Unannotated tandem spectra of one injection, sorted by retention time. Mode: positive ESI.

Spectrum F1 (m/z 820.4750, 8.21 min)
strong (>30%): 820.4744
medium (5-30%): 70.0652 183.1496 211.1441 473.2761 763.9333
weak (<5%): 308.1978 376.2235 495.2585 809.9826

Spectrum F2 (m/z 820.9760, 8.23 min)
strong (>30%): 70.0649 183.1491 211.1437 473.2762 763.9319
medium (5-30%): 308.1969 376.2245 495.2586

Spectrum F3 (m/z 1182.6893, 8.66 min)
strong (>30%): 473.2762 1182.6937
medium (5-30%): 310.2129 409.2825 611.3572 682.4298 710.4238
weak (<5%): 211.1431 373.2239 572.3456

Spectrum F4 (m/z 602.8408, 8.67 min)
strong (>30%): 155.0814 602.8409
medium (5-30%): 70.0654 127.0864 229.1551 302.1497

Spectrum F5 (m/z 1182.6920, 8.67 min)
strong (>30%): 473.2765 1182.6942
medium (5-30%): 310.2134 409.2818 611.3575 682.4293 710.4255
weak (<5%): 373.2236 455.2658 572.3448

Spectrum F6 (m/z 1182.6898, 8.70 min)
strong (>30%): 473.2755 1182.6909
medium (5-30%): 310.2122 409.2806 611.3522 682.4290 710.4224
weak (<5%): 373.2225 455.2676 512.2866

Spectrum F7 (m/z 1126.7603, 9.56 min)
strong (>30%): 376.2582
medium (5-30%): 377.2614 751.5093
weak (<5%): 394.2695

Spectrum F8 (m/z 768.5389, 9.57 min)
strong (>30%): 376.2580 398.2397
medium (5-30%): 393.2841 395.2314 582.8564
weak (<5%): 404.2365

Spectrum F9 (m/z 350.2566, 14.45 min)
strong (>30%): 112.0278 131.0011 231.1428 350.2575
medium (5-30%): 71.0844 90.0139 295.1938

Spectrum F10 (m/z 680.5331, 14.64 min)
strong (>30%): 350.2576 353.2663
medium (5-30%): 231.1429 515.3967
weak (<5%): 387.2432

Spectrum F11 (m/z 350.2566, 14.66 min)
strong (>30%): 131.0013 350.2578
medium (5-30%): 95.0848 112.0279 149.0120 231.1425 295.1945 313.2057 331.2151

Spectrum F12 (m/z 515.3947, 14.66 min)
strong (>30%): 231.1430 350.2575 515.3964
medium (5-30%): 112.0276 131.0014 223.0489 295.1945 313.2060 331.2170 387.2418

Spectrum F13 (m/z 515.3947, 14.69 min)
strong (>30%): 231.1429 350.2578 515.3960
medium (5-30%): 112.0278 131.0010 223.0487 295.1949 313.2049 387.2422
weak (<5%): 85.1011

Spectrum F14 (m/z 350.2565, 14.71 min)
strong (>30%): 131.0014 295.1950 350.2577
medium (5-30%): 112.0279 231.1427 313.2061
weak (<5%): 95.0847

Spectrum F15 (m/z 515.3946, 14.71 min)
strong (>30%): 231.1429 350.2577 515.3957
medium (5-30%): 85.1009 112.0277 295.1948 387.2421
weak (<5%): 71.0849

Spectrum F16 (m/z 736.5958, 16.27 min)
strong (>30%): 381.2975
medium (5-30%): 378.2894 557.4429
weak (<5%): 245.1584

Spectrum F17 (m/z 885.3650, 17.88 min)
strong (>30%): 119.0852 885.3669
medium (5-30%): 184.0739 377.0553 649.2129 689.2417 767.2897 807.3217

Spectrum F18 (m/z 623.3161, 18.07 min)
strong (>30%): 223.0521 279.1141 621.3111
medium (5-30%): 159.0792 205.0409 271.2058 335.1768 453.1245 509.1869 565.2474

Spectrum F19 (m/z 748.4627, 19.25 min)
strong (>30%): 119.0851
medium (5-30%): 133.0639 731.4351
weak (<5%): 91.0544

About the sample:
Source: Burkholderia multivorans
Mass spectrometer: impact II
Preparation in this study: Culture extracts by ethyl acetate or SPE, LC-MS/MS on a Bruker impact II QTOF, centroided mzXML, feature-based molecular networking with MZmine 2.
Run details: time: 48 h; extract: solid-phase extraction; medium: LB; strain: CF1
Dataset: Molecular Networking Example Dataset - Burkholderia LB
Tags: Burkholderia, ornibactin
